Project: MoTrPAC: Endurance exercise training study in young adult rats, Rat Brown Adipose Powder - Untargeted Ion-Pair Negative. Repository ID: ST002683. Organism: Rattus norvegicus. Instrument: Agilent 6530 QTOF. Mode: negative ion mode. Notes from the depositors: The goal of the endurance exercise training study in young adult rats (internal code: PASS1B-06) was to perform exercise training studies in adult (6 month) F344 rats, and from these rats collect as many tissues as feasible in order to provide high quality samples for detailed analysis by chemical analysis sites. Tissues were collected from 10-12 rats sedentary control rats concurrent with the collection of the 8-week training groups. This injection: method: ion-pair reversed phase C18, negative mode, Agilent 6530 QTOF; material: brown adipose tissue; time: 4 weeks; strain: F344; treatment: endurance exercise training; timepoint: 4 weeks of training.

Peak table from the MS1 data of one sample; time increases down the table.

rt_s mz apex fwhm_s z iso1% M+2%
283 141.017 6.9e3 62 - - -
283 340.033 5.5e3 8 - - -
283 404.064 5.2e3 11 - - -
283 580.023 2.4e3 9 - - -
283 480.050 2.3e3 10 - - -
286 556.970 2.7e3 35 - - -
286 631.957 1.9e3 29 - - -
288 492.945 2.3e3 50 - - -
288 159.940 2.2e3 36 - - -
289 607.905 2.2e3 41 - - -
290 558.970 1.9e3 14 - - -
292 400.980 1.8e3 43 - - -
294 412.934 2.4e3 42 - - -
295 368.924 2.1e3 44 - - -
296 347.946 4.6e3 48 - - -
296 603.041 3.6e3 12 - - -
296 410.939 2.7e3 43 - - -
296 117.929 2.5e3 15 - - -
296 576.939 2.1e3 44 - - -
296 687.915 1.8e3 11 - - -
297 623.883 1.9e3 41 - - -
298 975.207 8.5e3 8 1 42 20
298 997.188 4.4e3 8 1 36 -
298 383.114 4.1e3 9 - - -
298 1013.153 2.2e3 8 - - -
298 1075.134 1.8e3 6 - - -
298 651.106 1.8e3 14 - - -
299 645.089 4.9e3 11 1 25 -
299 367.916 3.1e3 52 - - -
299 601.038 2.0e3 7 - - -
299 531.979 1.9e3 35 - - -
300 660.054 3.1e3 11 - - -
300 434.952 2.5e3 48 - - -
300 429.030 2.2e3 13 - - -
300 600.032 2.2e3 11 - - -
300 657.947 2.1e3 17 - - -
300 523.908 2.0e3 40 - - -
301 236.972 3.7e3 67 - - -
301 585.072 2.2e3 12 - - -
302 234.976 9.8e3 69 - - -
302 627.018 3.3e3 12 - - -
303 529.924 4.4e3 47 - - -
303 316.979 3.5e3 65 - - -
304 130.945 7.8e3 41 - - -
304 189.957 3.4e3 53 - - -
304 435.965 2.9e3 69 - - -
304 598.957 2.1e3 28 - - -
305 398.982 4.1e3 44 - - -
305 429.950 4.0e3 51 - - -
305 476.962 2.0e3 31 - - -
306 422.997 2.6e3 37 - - -
306 531.920 2.3e3 28 - - -
306 201.958 1.9e3 35 - - -
306 525.900 1.8e3 35 - - -
307 416.980 2.2e3 65 - - -
307 491.964 2.1e3 44 - - -
308 449.917 2.4e3 49 - - -
308 545.028 2.0e3 6 - - -
308 573.967 1.9e3 40 - - -
309 517.141 3.9e3 7 1 36 -
309 605.910 2.6e3 42 - - -
309 340.995 2.2e3 56 - - -
310 463.026 3.0e3 5 - - -
310 525.005 2.9e3 8 - - -
310 477.990 2.0e3 7 - - -
310 526.008 1.8e3 7 - - -
311 447.061 4.4e3 13 1 34 -
315 118.925 3.6e3 61 - - -
316 447.922 4.5e3 46 1 29 -
316 251.974 3.2e3 49 - - -
316 549.038 2.4e3 10 - - -
316 579.967 1.9e3 11 - - -
316 704.911 1.8e3 11 - - -
317 544.979 7.4e3 9 1 34 -
317 455.995 2.5e3 68 - - -
317 562.990 2.3e3 8 - - -
317 625.024 2.3e3 9 - - -
317 566.960 2.0e3 10 - - -
318 467.035 8.5e3 8 1 17 -
318 365.919 7.7e3 53 - - -
318 543.022 6.1e3 8 1 17 -
318 891.114 5.3e3 8 1 36 -
318 492.939 2.3e3 19 - - -
319 249.979 5.1e3 53 - - -
319 557.986 3.7e3 9 1 55 -
319 560.994 3.1e3 10 - - -
319 913.097 2.5e3 8 - - -
319 579.974 2.1e3 10 - - -
319 593.951 2.1e3 20 1 51 -
320 267.935 5.3e3 51 - - -
321 779.121 4.8e3 5 - - -
321 462.925 2.7e3 39 - - -
322 413.982 2.2e3 25 - - -
322 388.980 2.0e3 4 - - -
323 432.984 6.0e3 5 - - -
323 415.063 5.5e3 6 - - -
323 667.125 3.1e3 4 - - -
323 491.050 3.1e3 6 - - -
323 472.975 2.5e3 7 - - -
323 415.980 2.3e3 16 - - -
324 681.207 2.7e3 8 - - -
325 135.030 4.1e3 8 - - -
325 375.020 2.7e3 6 - - -
325 293.017 2.5e3 8 - - -
326 247.963 2.4e3 8 - - -
327 241.012 4.3e3 4 - - -
327 366.922 2.0e3 25 - - -
328 353.963 2.2e3 22 - - -
328 497.981 1.9e3 15 - - -
329 363.922 2.1e3 39 - - -
331 841.248 4.0e3 11 1 52 37
331 504.935 3.1e3 51 - - -
331 412.953 2.0e3 8 - - -
332 437.044 3.2e3 7 - - -
332 651.068 3.2e3 5 - - -
332 481.960 3.0e3 6 - - -
332 953.239 1.9e3 4 - - -
332 549.976 1.8e3 7 - - -
333 388.980 9.7e3 6 1 15 47
333 645.052 7.3e3 5 - - -
333 431.029 6.0e3 7 - - -
333 865.094 5.7e3 5 - - -
333 874.041 5.6e3 4 1 51 -
333 1139.137 5.6e3 4 - - -
333 371.007 5.4e3 6 - - -
333 603.003 5.4e3 5 - - -
333 859.076 5.2e3 5 1 29 -
333 403.981 4.7e3 5 - - -
333 385.972 4.6e3 5 - - -
333 467.973 4.6e3 7 1 32 -
333 422.932 4.1e3 26 - - -
333 621.977 4.0e3 6 1 40 -
333 1133.120 3.9e3 4 - - -
333 668.991 3.5e3 6 - - -
333 453.010 3.4e3 8 - - -
333 1170.068 3.0e3 4 - - -
333 370.968 2.9e3 4 - - -
333 1155.103 2.9e3 4 - - -
333 410.958 2.4e3 6 - - -
333 605.002 2.2e3 4 - - -
333 877.048 2.1e3 4 - - -
333 421.940 1.9e3 5 - - -
333 355.962 1.8e3 5 - - -
334 747.048 7.6e3 4 1 33 -
334 102.976 5.6e3 9 - - -
334 386.979 3.9e3 6 - - -
334 1043.074 2.9e3 4 - - -
334 561.932 2.2e3 5 - - -
334 345.956 2.0e3 5 - - -
334 732.085 1.9e3 4 - - -
335 442.074 4.9e3 5 - - -
335 214.989 4.8e3 8 - - -
335 258.979 4.5e3 4 - - -
335 318.999 3.1e3 5 - - -
335 769.030 2.7e3 5 - - -
335 346.007 2.3e3 4 - - -
336 433.177 3.4e3 6 - - -
336 362.291 2.9e3 5 - - -
336 465.065 1.9e3 7 - - -
337 517.976 2.4e3 6 - - -
338 232.976 2.8e3 14 - - -
339 479.913 2.5e3 4 - - -
339 288.950 2.3e3 4 - - -
339 273.942 1.9e3 7 - - -
340 449.973 8.0e3 7 - - -
340 303.952 5.8e3 11 - - -
340 363.973 5.6e3 12 1 20 -
340 399.940 4.2e3 9 - - -
340 499.951 2.9e3 10 - - -
340 342.924 2.9e3 4 - - -
340 402.946 2.8e3 7 - - -
340 466.975 2.7e3 7 - - -
340 528.184 2.7e3 4 - - -
340 413.001 2.3e3 12 - - -
340 575.939 2.1e3 12 - - -
340 345.962 1.9e3 11 - - -
340 518.885 1.9e3 6 - - -
341 417.948 6.8e3 7 1 23 -
341 369.008 6.3e3 6 - - -
341 145.014 4.6e3 6 - - -
341 384.974 4.2e3 6 - - -
341 593.950 3.9e3 8 - - -
341 146.046 3.3e3 10 - - -
341 444.994 2.9e3 5 - - -
341 330.998 2.8e3 10 - - -
341 1165.352 2.5e3 6 - - -
341 365.036 2.4e3 7 - - -
341 526.996 2.3e3 9 - - -
341 317.968 2.2e3 13 1 33 -
341 202.929 2.2e3 13 - - -
341 596.942 2.0e3 6 - - -
341 385.957 2.0e3 8 - - -
341 450.969 1.9e3 6 - - -
342 689.017 8.5e3 5 1 36 15
342 593.031 5.6e3 6 1 35 -
342 111.009 5.1e3 5 - - -
342 175.024 4.8e3 6 - - -
342 349.013 4.8e3 7 - - -
342 669.017 4.6e3 7 - - -
342 135.029 4.0e3 9 - - -
